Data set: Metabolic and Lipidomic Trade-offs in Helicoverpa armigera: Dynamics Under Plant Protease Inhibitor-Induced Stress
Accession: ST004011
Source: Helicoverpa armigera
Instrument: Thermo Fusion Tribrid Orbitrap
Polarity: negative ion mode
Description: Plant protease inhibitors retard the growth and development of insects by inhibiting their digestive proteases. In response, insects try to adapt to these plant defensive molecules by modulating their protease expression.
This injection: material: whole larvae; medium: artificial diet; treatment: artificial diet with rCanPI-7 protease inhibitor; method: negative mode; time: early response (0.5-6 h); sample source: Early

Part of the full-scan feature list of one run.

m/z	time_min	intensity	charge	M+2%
699.4950	6.05	1.0e4	-	-
615.3897	6.08	5.4e4	1	-
1006.6434	6.08	5.1e4	1	20
395.1525	6.08	4.9e4	-	-
1028.6251	6.08	2.5e4	1	-
534.3173	6.08	2.1e4	-	-
511.3456	6.08	2.1e4	-	-
602.3049	6.08	1.5e4	-	-
261.1341	6.08	1.5e4	-	-
519.3109	6.08	1.3e4	1	-
757.4526	6.11	5.3e4	1	12
747.4239	6.11	2.5e4	1	-
711.4471	6.11	2.0e4	1	-
367.2637	6.11	1.1e4	-	-
738.2801	6.11	1.0e4	-	-
477.3037	6.14	5.7e4	1	-
670.2924	6.14	1.1e4	-	-
490.3296	6.17	3.1e4	1	-
494.3247	6.17	1.8e4	-	-
402.3008	6.20	4.7e4	1	-
436.8764	6.20	3.0e4	-	-
367.9059	6.20	1.7e4	-	-
891.5251	6.20	1.3e4	1	-
340.2851	6.20	1.3e4	-	-
582.3771	6.20	9.7e3	-	-
719.5211	6.23	5.6e4	1	-
408.1603	6.23	2.4e4	-	-
569.3840	6.23	1.3e4	-	-
300.9017	6.23	1.2e4	-	-
637.4680	6.23	1.0e4	-	-
368.8890	6.26	2.6e4	-	-
327.2173	6.26	2.5e4	-	-
577.3171	6.26	2.3e4	-	-
492.3454	6.26	1.4e4	-	-
723.5536	6.26	1.3e4	1	-
645.3048	6.26	1.1e4	-	-
637.4321	6.26	1.1e4	-	-
713.2921	6.26	1.0e4	-	-
889.5090	6.29	9.6e3	-	-
380.3164	6.31	7.2e4	1	-
